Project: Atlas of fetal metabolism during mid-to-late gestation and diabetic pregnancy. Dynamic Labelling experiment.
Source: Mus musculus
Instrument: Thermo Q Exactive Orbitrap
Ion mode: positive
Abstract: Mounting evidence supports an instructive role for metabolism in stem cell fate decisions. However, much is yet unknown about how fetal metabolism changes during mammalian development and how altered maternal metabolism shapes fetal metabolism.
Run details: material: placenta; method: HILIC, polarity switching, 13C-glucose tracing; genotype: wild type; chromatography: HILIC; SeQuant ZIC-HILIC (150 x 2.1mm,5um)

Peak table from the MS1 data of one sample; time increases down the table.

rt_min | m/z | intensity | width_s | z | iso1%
2.94 | 280.1535 | 1.0e4 | 48 | - | -
2.94 | 140.0340 | 9.9e3 | 26 | - | -
2.94 | 148.0335 | 8.6e3 | 35 | - | -
2.94 | 224.1276 | 8.2e3 | 61 | - | -
2.94 | 134.0810 | 7.5e3 | 29 | - | -
2.94 | 254.1166 | 7.1e3 | 22 | - | -
2.94 | 100.0219 | 6.4e3 | 61 | - | -
2.94 | 159.0650 | 6.0e3 | 22 | - | -
2.94 | 259.0743 | 5.9e3 | 19 | - | -
2.99 | 168.0653 | 9.6e4 | 23 | 1 | 10
2.99 | 150.0548 | 7.3e4 | 19 | 1 | 9
2.99 | 266.1380 | 6.0e4 | 51 | 1 | 18
2.99 | 146.0268 | 4.9e4 | 42 | - | -
2.99 | 212.0863 | 3.1e4 | 54 | - | -
2.99 | 271.0739 | 2.2e4 | 45 | - | -
2.99 | 221.0952 | 1.7e4 | 29 | - | -
2.99 | 248.1275 | 1.2e4 | 29 | - | -
2.99 | 346.2213 | 1.0e4 | 67 | - | -
2.99 | 279.1330 | 9.2e3 | 35 | - | -
2.99 | 298.1639 | 6.4e3 | 26 | - | -
3.05 | 154.0608 | 4.6e4 | 29 | - | -
3.05 | 204.0323 | 2.9e4 | 32 | - | -
3.05 | 204.0863 | 2.5e4 | 39 | - | -
3.05 | 186.0758 | 1.5e4 | 64 | - | -
3.05 | 254.1016 | 1.5e4 | 39 | - | -
3.05 | 203.1103 | 1.2e4 | 58 | - | -
3.05 | 217.0815 | 1.2e4 | 64 | - | -
3.05 | 290.1954 | 9.4e3 | 61 | - | -
3.05 | 233.0915 | 7.8e3 | 29 | - | -
3.05 | 99.0443 | 7.8e3 | 39 | - | -
3.05 | 227.1386 | 7.8e3 | 32 | - | -
3.05 | 88.0397 | 7.1e3 | 67 | - | -
3.05 | 109.0320 | 6.8e3 | 16 | - | -
3.10 | 206.1173 | 3.8e4 | 32 | - | -
3.10 | 169.0606 | 3.5e4 | 35 | - | -
3.10 | 280.1284 | 2.1e4 | 39 | - | -
3.10 | 283.1029 | 2.1e4 | 29 | - | -
3.10 | 158.0268 | 1.3e4 | 42 | - | -
3.10 | 377.1444 | 1.1e4 | 26 | - | -
3.10 | 302.1102 | 1.0e4 | 26 | - | -
3.10 | 130.0650 | 1.0e4 | 67 | - | -
3.10 | 244.9321 | 9.6e3 | 99 | - | -
3.10 | 188.0703 | 9.0e3 | 13 | - | -
3.10 | 286.1025 | 8.1e3 | 26 | - | -
3.10 | 305.0846 | 7.3e3 | 19 | - | -
3.10 | 224.0912 | 6.8e3 | 26 | - | -
3.10 | 282.1416 | 6.6e3 | 39 | - | -
3.10 | 209.1283 | 6.3e3 | 42 | - | -
3.10 | 276.0834 | 5.7e3 | 16 | - | -
3.10 | 167.0813 | 5.6e3 | 16 | - | -
3.15 | 206.0478 | 6.8e4 | 58 | - | -
3.15 | 206.0808 | 5.7e4 | 19 | - | -
3.15 | 170.0809 | 2.1e4 | 51 | - | -
3.15 | 239.1019 | 1.6e4 | 26 | - | -
3.15 | 113.0710 | 1.5e4 | 32 | - | -
3.15 | 238.1067 | 1.4e4 | 48 | - | -
3.15 | 130.1226 | 1.3e4 | 135 | - | -
3.15 | 113.1186 | 1.1e4 | 45 | - | -
3.15 | 85.0278 | 9.7e3 | 39 | - | -
3.15 | 292.0348 | 8.6e3 | 51 | - | -
3.15 | 160.0754 | 8.4e3 | 13 | - | -
3.15 | 219.0972 | 6.1e3 | 23 | - | -
3.15 | 117.0547 | 5.2e3 | 13 | - | -
3.21 | 90.0553 | 4.5e4 | 22 | - | -
3.21 | 138.0911 | 3.3e4 | 71 | - | -
3.21 | 269.1601 | 2.6e4 | 32 | - | -
3.21 | 196.0938 | 2.5e4 | 45 | - | -
3.21 | 312.1293 | 1.9e4 | 32 | - | -
3.21 | 160.0424 | 1.9e4 | 42 | - | -
3.21 | 288.1797 | 1.7e4 | 58 | - | -
3.21 | 211.1050 | 1.1e4 | 54 | - | -
3.21 | 251.1055 | 8.7e3 | 32 | - | -
3.21 | 319.1644 | 7.5e3 | 35 | - | -
3.21 | 191.1106 | 5.7e3 | 29 | - | -
3.21 | 206.0890 | 5.4e3 | 22 | - | -
3.26 | 128.1069 | 1.1e5 | 71 | 1 | 8
3.26 | 95.0859 | 1.0e5 | 103 | - | -
3.26 | 110.0967 | 6.0e4 | 71 | 1 | 9
3.26 | 113.0346 | 3.5e4 | 29 | - | -
3.26 | 241.1150 | 1.8e4 | 32 | - | -
3.26 | 180.0876 | 1.6e4 | 32 | - | -
3.26 | 208.0966 | 1.6e4 | 61 | - | -
3.26 | 227.1019 | 1.6e4 | 83 | - | -
3.26 | 391.9594 | 1.5e4 | 102 | - | -
3.26 | 201.1231 | 1.1e4 | 51 | - | -
3.26 | 247.1150 | 8.4e3 | 26 | - | -
3.26 | 235.0119 | 8.0e3 | 32 | - | -
3.26 | 236.1124 | 7.6e3 | 26 | - | -
3.26 | 332.2056 | 6.1e3 | 23 | - | -
3.32 | 125.0597 | 8.0e4 | 13 | - | -
3.32 | 260.1598 | 6.2e4 | 42 | 1 | 10
3.32 | 160.1329 | 5.7e4 | 39 | - | -
3.32 | 134.0599 | 5.1e4 | 13 | - | -
3.32 | 243.1026 | 2.5e4 | 51 | - | -
3.32 | 310.1640 | 1.2e4 | 58 | - | -
3.32 | 253.0925 | 9.0e3 | 22 | - | -
3.32 | 329.0041 | 7.0e3 | 23 | - | -
3.37 | 124.0393 | 3.3e4 | 42 | - | -
3.37 | 213.0300 | 2.3e4 | 38 | - | -
3.37 | 172.1521 | 2.3e4 | 96 | - | -
3.37 | 214.1434 | 9.4e3 | 42 | - | -
3.37 | 277.1174 | 7.1e3 | 13 | - | -
3.37 | 370.2323 | 6.7e3 | 54 | - | -
3.37 | 197.1534 | 6.3e3 | 45 | - | -
3.37 | 135.0259 | 5.3e3 | 13 | - | -
3.42 | 294.1439 | 2.5e4 | 51 | - | -
3.42 | 257.1124 | 1.9e4 | 35 | - | -
3.42 | 280.0959 | 1.1e4 | 96 | - | -
3.42 | 479.1904 | 9.7e3 | 23 | - | -
3.42 | 372.0765 | 8.5e3 | 19 | - | -
3.42 | 231.1415 | 6.7e3 | 25 | - | -
3.42 | 218.1103 | 6.2e3 | 16 | - | -
3.48 | 90.0553 | 8.5e4 | 16 | - | -
3.48 | 178.0529 | 1.8e4 | 45 | - | -
3.48 | 258.1078 | 1.6e4 | 29 | - | -
3.48 | 223.1072 | 9.0e3 | 16 | - | -
3.48 | 76.0398 | 7.6e3 | 48 | - | -
3.48 | 242.1493 | 7.1e3 | 23 | - | -
3.48 | 420.3177 | 6.8e3 | 67 | - | -
3.53 | 256.1173 | 8.7e4 | 48 | 1 | 13
3.53 | 174.0217 | 3.6e4 | 42 | - | -
3.53 | 150.1123 | 2.8e4 | 16 | - | -
3.53 | 246.1137 | 2.5e4 | 51 | - | -
3.53 | 224.0733 | 2.1e4 | 35 | - | -
3.53 | 190.1434 | 1.8e4 | 51 | - | -
3.53 | 258.0733 | 1.3e4 | 58 | - | -
3.53 | 268.1260 | 1.3e4 | 51 | - | -
3.53 | 242.1124 | 1.0e4 | 55 | - | -
3.53 | 346.0724 | 8.8e3 | 39 | - | -
3.53 | 197.1280 | 8.4e3 | 54 | - | -
3.53 | 116.0343 | 8.2e3 | 45 | - | -
3.53 | 200.0551 | 7.2e3 | 26 | - | -
3.53 | 269.1001 | 6.5e3 | 29 | - | -
3.53 | 89.0253 | 6.1e3 | 26 | - | -
3.53 | 401.2463 | 5.9e3 | 35 | - | -
3.53 | 118.0685 | 4.7e3 | 29 | - | -
3.58 | 184.0966 | 5.8e4 | 61 | 1 | 11
3.58 | 139.0500 | 5.4e4 | 29 | - | -
3.58 | 192.0863 | 3.6e4 | 42 | - | -
3.58 | 74.0606 | 2.5e4 | 51 | - | -
3.58 | 134.1174 | 1.8e4 | 32 | - | -
3.58 | 214.0685 | 1.6e4 | 35 | - | -
3.58 | 245.0261 | 1.4e4 | 26 | - | -
3.58 | 139.1228 | 1.4e4 | 90 | - | -
3.58 | 85.0278 | 1.4e4 | 35 | - | -
3.58 | 220.1266 | 1.4e4 | 42 | - | -
3.58 | 218.1480 | 1.1e4 | 22 | - | -
3.58 | 176.0915 | 1.0e4 | 96 | - | -
3.58 | 145.0687 | 7.8e3 | 22 | - | -
3.58 | 323.0945 | 7.7e3 | 38 | - | -
3.58 | 139.0422 | 7.5e3 | 19 | - | -
3.58 | 211.1436 | 7.4e3 | 32 | - | -
3.58 | 230.1016 | 5.5e3 | 22 | - | -
3.63 | 112.1081 | 4.3e4 | 103 | - | -
3.63 | 192.1015 | 3.8e4 | 42 | - | -
3.63 | 324.0907 | 2.4e4 | 51 | - | -
3.63 | 162.9975 | 2.2e4 | 19 | - | -
3.63 | 302.1589 | 1.8e4 | 61 | - | -
3.63 | 245.0584 | 1.6e4 | 39 | - | -
3.63 | 96.0808 | 1.2e4 | 35 | - | -
3.63 | 126.0549 | 9.4e3 | 87 | - | -
3.63 | 167.0699 | 9.2e3 | 74 | - | -
3.63 | 234.9820 | 9.1e3 | 13 | - | -
3.63 | 536.1637 | 6.9e3 | 32 | - | -
3.69 | 90.0554 | 9.6e4 | 19 | - | -
3.69 | 274.1642 | 7.5e4 | 58 | - | -
3.69 | 160.0965 | 7.4e4 | 77 | - | -
3.69 | 182.0558 | 4.0e4 | 38 | - | -
3.69 | 126.0219 | 2.8e4 | 25 | - | -
3.69 | 215.0480 | 2.6e4 | 32 | - | -
3.69 | 114.1188 | 1.8e4 | 141 | - | -
3.69 | 211.9960 | 1.7e4 | 22 | - | -
3.69 | 143.1177 | 1.7e4 | 45 | - | -
3.69 | 369.0222 | 1.6e4 | 125 | - | -
3.69 | 137.0589 | 1.4e4 | 22 | - | -
3.69 | 74.0970 | 1.4e4 | 128 | - | -
3.69 | 339.3441 | 1.3e4 | 122 | - | -
3.69 | 168.0321 | 1.2e4 | 19 | - | -
3.69 | 195.0965 | 1.2e4 | 35 | - | -
3.69 | 156.0652 | 1.1e4 | 39 | - | -
3.69 | 218.0583 | 9.5e3 | 38 | - | -
3.74 | 144.0654 | 9.0e4 | 54 | - | -
3.74 | 158.1094 | 8.4e4 | 35 | - | -
3.74 | 255.1445 | 7.5e4 | 35 | 1 | 12
3.74 | 300.2889 | 6.0e4 | 16 | - | -
3.74 | 175.1076 | 3.1e4 | 35 | - | -
3.74 | 113.1092 | 2.4e4 | 51 | - | -
3.74 | 188.0374 | 2.4e4 | 67 | - | -
3.74 | 114.0707 | 1.8e4 | 16 | - | -
3.74 | 182.0479 | 1.5e4 | 29 | - | -
3.74 | 190.0140 | 1.5e4 | 22 | - | -
3.74 | 283.1282 | 1.3e4 | 25 | - | -
3.74 | 335.1954 | 1.1e4 | 109 | - | -
3.74 | 244.1326 | 8.5e3 | 38 | - | -
3.74 | 237.1955 | 8.3e3 | 106 | - | -
3.74 | 251.0540 | 7.8e3 | 22 | - | -
3.79 | 171.0762 | 5.6e4 | 45 | - | -
3.79 | 230.1381 | 4.9e4 | 51 | - | -
3.79 | 245.1490 | 4.7e4 | 67 | - | -
3.79 | 115.0633 | 3.9e4 | 26 | - | -
